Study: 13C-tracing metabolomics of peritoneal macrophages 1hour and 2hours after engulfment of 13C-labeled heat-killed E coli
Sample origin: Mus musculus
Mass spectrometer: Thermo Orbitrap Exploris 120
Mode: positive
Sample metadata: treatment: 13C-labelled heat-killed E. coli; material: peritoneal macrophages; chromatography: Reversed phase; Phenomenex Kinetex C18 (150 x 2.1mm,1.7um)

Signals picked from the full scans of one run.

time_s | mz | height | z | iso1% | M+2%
154 | 85.076 | 2.3e6 | - | - | -
155 | 553.390 | 2.9e6 | 1 | 32 | 5
155 | 531.408 | 1.9e6 | 1 | 32 | 4
157 | 548.301 | 2.3e6 | 1 | 37 | 7
157 | 280.264 | 3.7e6 | 1 | 18 | -
158 | 130.159 | 1.9e6 | - | - | -
158 | 124.087 | 2.5e6 | 1 | 8 | -
159 | 83.061 | 2.5e6 | 1 | 3 | -
159 | 69.045 | 2.2e6 | 1 | 2 | -
160 | 496.340 | 9.2e6 | 1 | 26 | 4
160 | 518.322 | 5.0e6 | 1 | 27 | 4
161 | 85.076 | 2.5e6 | - | - | -
162 | 130.159 | 2.0e6 | - | - | -
163 | 124.087 | 2.7e6 | 1 | 6 | -
163 | 85.076 | 4.0e6 | 1 | 2 | -
163 | 83.061 | 2.9e6 | 1 | 2 | -
163 | 81.045 | 2.4e6 | - | - | -
163 | 110.020 | 2.2e6 | - | - | -
165 | 482.324 | 2.7e6 | 1 | 24 | 4
165 | 111.020 | 2.7e6 | - | - | -
167 | 110.020 | 2.4e6 | - | - | -
168 | 110.020 | 2.6e6 | - | - | -
169 | 256.263 | 1.1e7 | 1 | 17 | 1
169 | 85.076 | 2.4e6 | - | - | -
169 | 124.087 | 1.7e6 | - | - | -
169 | 83.061 | 1.7e6 | - | - | -
170 | 111.020 | 2.6e6 | - | - | -
170 | 69.045 | 2.0e6 | - | - | -
171 | 124.087 | 1.7e6 | - | - | -
171 | 282.279 | 3.0e7 | 1 | 20 | 2
172 | 69.045 | 2.3e6 | 1 | 2 | -
172 | 110.020 | 1.9e6 | - | - | -
172 | 130.159 | 1.9e6 | - | - | -
175 | 85.076 | 3.9e6 | 1 | 3 | -
175 | 83.061 | 2.4e6 | 1 | 3 | -
175 | 124.087 | 2.1e6 | 1 | 7 | -
177 | 111.020 | 2.4e6 | - | - | -
178 | 85.076 | 1.7e6 | - | - | -
180 | 111.020 | 2.2e6 | - | - | -
185 | 124.087 | 2.1e6 | 1 | 8 | -
187 | 85.076 | 2.4e6 | 1 | 3 | -
187 | 83.061 | 1.8e6 | 1 | 2 | -
189 | 85.076 | 1.7e6 | - | - | -
192 | 130.159 | 1.8e6 | - | - | -
193 | 409.183 | 1.9e6 | 1 | 19 | 17
195 | 111.020 | 1.7e6 | - | - | -
198 | 369.352 | 3.7e6 | 1 | 30 | -
201 | 85.076 | 2.9e6 | - | - | -
201 | 83.061 | 2.0e6 | - | - | -
202 | 536.166 | 9.5e6 | 1 | 50 | 29
203 | 124.087 | 3.3e6 | 1 | 5 | -
203 | 83.061 | 2.6e6 | 1 | 2 | -
205 | 226.951 | 1.7e6 | - | - | -
206 | 69.045 | 2.3e6 | - | - | -
206 | 226.951 | 1.9e6 | - | - | -
208 | 85.076 | 3.8e6 | - | - | -
210 | 226.951 | 1.9e6 | - | - | -
217 | 85.076 | 2.3e6 | - | - | -
217 | 124.087 | 2.2e6 | - | - | -
219 | 102.128 | 1.8e6 | - | - | -
220 | 102.128 | 2.0e6 | - | - | -
220 | 413.266 | 6.5e6 | 1 | 25 | 3
220 | 391.284 | 4.3e6 | 1 | 26 | -
220 | 69.045 | 3.0e6 | - | - | -
221 | 393.298 | 1.6e7 | 1 | 25 | 3
221 | 371.316 | 1.9e6 | 1 | 25 | 3
222 | 130.159 | 5.7e6 | - | - | -
222 | 102.128 | 4.9e6 | - | - | -
222 | 85.076 | 1.9e6 | - | - | -
222 | 74.096 | 2.4e6 | 1 | 2 | -
222 | 90.977 | 2.3e6 | - | - | -
222 | 158.964 | 2.1e6 | - | - | -
223 | 226.951 | 6.7e6 | 1 | 3 | 1
223 | 144.982 | 6.4e6 | 1 | 4 | 51
223 | 69.045 | 5.9e6 | 1 | 1 | -
223 | 88.112 | 3.5e6 | 1 | 3 | -
223 | 150.128 | 2.8e6 | 1 | 11 | -
223 | 216.923 | 2.4e6 | - | - | -
223 | 153.139 | 3.1e6 | 1 | 11 | -
223 | 85.076 | 2.9e6 | - | - | -
223 | 124.087 | 2.0e6 | - | - | -
223 | 111.020 | 3.4e6 | - | - | -
223 | 98.512 | 3.9e6 | - | - | -
223 | 90.507 | 2.1e6 | - | - | -
224 | 223.988 | 5.1e6 | 1 | 5 | -
224 | 91.505 | 3.5e6 | - | - | -
224 | 130.533 | 2.8e6 | - | - | -
224 | 159.969 | 2.1e6 | - | - | -
224 | 94.045 | 7.6e6 | - | - | -
224 | 113.017 | 5.5e6 | - | - | -
224 | 82.537 | 2.1e6 | - | - | -
224 | 109.023 | 1.1e7 | - | - | -
224 | 97.515 | 4.9e6 | - | - | -
224 | 140.996 | 3.4e6 | - | - | -
224 | 330.916 | 2.9e6 | - | - | -
224 | 81.521 | 2.5e6 | - | - | -
224 | 68.993 | 1.8e6 | - | - | -
225 | 110.020 | 1.9e8 | 1 | 0 | 30
225 | 89.507 | 7.5e7 | - | - | -
225 | 184.986 | 3.2e7 | 1 | 5 | 38
225 | 141.959 | 2.5e7 | 1 | 4 | 9
225 | 99.512 | 2.4e7 | - | - | -
225 | 131.534 | 2.1e7 | - | - | -
225 | 113.964 | 2.0e7 | - | - | -
225 | 90.507 | 1.6e7 | - | - | -
225 | 102.034 | 1.5e7 | - | - | -
225 | 139.988 | 1.3e7 | 1 | 5 | 39
225 | 111.522 | 1.2e7 | - | - | -
225 | 100.510 | 8.5e6 | - | - | -
225 | 132.531 | 7.3e6 | - | - | -
225 | 112.520 | 5.2e6 | - | - | -
225 | 91.505 | 4.6e6 | - | - | -
225 | 109.522 | 3.9e6 | - | - | -
225 | 111.519 | 3.4e6 | - | - | -
225 | 152.995 | 2.5e6 | - | - | -
225 | 132.035 | 2.4e6 | - | - | -
225 | 112.518 | 2.1e6 | - | - | -
225 | 226.012 | 2.0e6 | - | - | -
225 | 181.988 | 1.8e6 | 1 | 10 | 27
225 | 111.020 | 1.5e8 | 1 | 0 | 5
225 | 98.512 | 9.5e7 | - | - | -
225 | 89.507 | 7.9e7 | - | - | -
225 | 207.018 | 1.0e7 | 1 | 9 | 36
225 | 90.526 | 5.4e6 | - | - | -
225 | 165.991 | 3.5e6 | - | - | -
225 | 167.013 | 3.1e6 | 1 | 6 | -
225 | 184.002 | 2.3e6 | - | - | -
225 | 287.889 | 9.6e6 | 1 | 6 | 26
225 | 205.017 | 8.4e6 | - | - | -
225 | 132.531 | 7.5e6 | - | - | -
225 | 163.991 | 4.8e6 | - | - | -
225 | 81.521 | 3.8e6 | - | - | -
225 | 122.547 | 3.2e6 | - | - | -
225 | 125.986 | 3.0e6 | - | - | -
225 | 138.995 | 2.6e6 | - | - | -
225 | 115.964 | 2.2e6 | - | - | -
225 | 89.507 | 9.2e7 | - | - | -
225 | 182.985 | 7.7e7 | 1 | 5 | -
225 | 328.915 | 7.7e6 | - | - | -
225 | 88.509 | 4.6e6 | - | - | -
225 | 118.528 | 4.2e6 | - | - | -
225 | 77.999 | 2.8e6 | - | - | -
225 | 183.986 | 1.7e6 | 2 | 33 | -
226 | 98.512 | 1.1e8 | - | - | -
226 | 109.023 | 1.6e7 | - | - | -
226 | 159.969 | 7.0e6 | 1 | 3 | -
226 | 113.017 | 5.3e6 | - | - | -
226 | 130.522 | 3.7e6 | - | - | -
226 | 139.963 | 1.7e6 | - | - | -
226 | 89.507 | 1.0e8 | 1 | 0 | -
226 | 154.990 | 5.1e7 | 1 | 4 | 7
226 | 130.533 | 9.4e6 | - | - | -
226 | 110.521 | 5.8e6 | 1 | 6 | -
226 | 180.990 | 4.7e6 | 1 | 11 | 14
226 | 110.519 | 3.6e6 | 1 | 9 | -
226 | 119.014 | 3.3e6 | - | - | -
226 | 99.013 | 2.5e6 | - | - | -
226 | 305.899 | 2.4e6 | - | - | -
226 | 202.078 | 2.1e6 | - | - | -
226 | 110.020 | 2.5e8 | - | - | -
226 | 110.522 | 2.1e7 | 1 | 1 | -
226 | 310.162 | 4.4e6 | 2 | 42 | -
226 | 195.993 | 3.4e6 | 1 | 4 | -
227 | 98.512 | 1.1e8 | - | - | -
227 | 113.964 | 2.9e7 | - | - | -
227 | 109.023 | 1.5e7 | - | - | -
227 | 88.509 | 5.7e6 | 1 | 4 | 3
227 | 113.017 | 4.6e6 | 1 | 6 | -
227 | 68.994 | 3.1e6 | - | - | -
227 | 167.999 | 2.2e6 | - | - | -
227 | 90.007 | 2.0e6 | - | - | -
227 | 116.524 | 1.9e6 | - | - | -
227 | 99.014 | 7.3e6 | - | - | -
227 | 97.515 | 7.1e6 | - | - | -
227 | 110.522 | 1.8e7 | - | - | -
227 | 139.988 | 4.1e6 | - | - | -
227 | 524.371 | 3.7e6 | - | - | -
228 | 99.512 | 1.2e7 | - | - | -
228 | 159.969 | 5.6e6 | - | - | -
228 | 118.528 | 4.4e6 | - | - | -
228 | 172.956 | 3.4e6 | - | - | -
228 | 110.020 | 2.0e8 | - | - | -
228 | 89.507 | 9.3e7 | - | - | -
229 | 90.009 | 5.4e6 | - | - | -
229 | 98.512 | 1.0e8 | - | - | -
229 | 89.507 | 8.5e7 | - | - | -
229 | 118.528 | 5.1e6 | - | - | -
229 | 90.507 | 4.0e6 | - | - | -
229 | 202.078 | 2.2e6 | - | - | -
230 | 77.999 | 2.7e6 | - | - | -
231 | 77.999 | 2.7e6 | - | - | -
231 | 109.023 | 1.1e7 | - | - | -
231 | 118.528 | 4.0e6 | - | - | -
231 | 89.507 | 8.1e7 | - | - | -
232 | 110.020 | 1.7e8 | 1 | 0 | -
232 | 98.512 | 9.9e7 | 1 | 0 | -
232 | 113.964 | 2.7e7 | - | - | -
232 | 131.974 | 4.3e6 | - | - | -
232 | 68.993 | 2.5e6 | - | - | -
232 | 89.507 | 8.3e7 | - | - | -
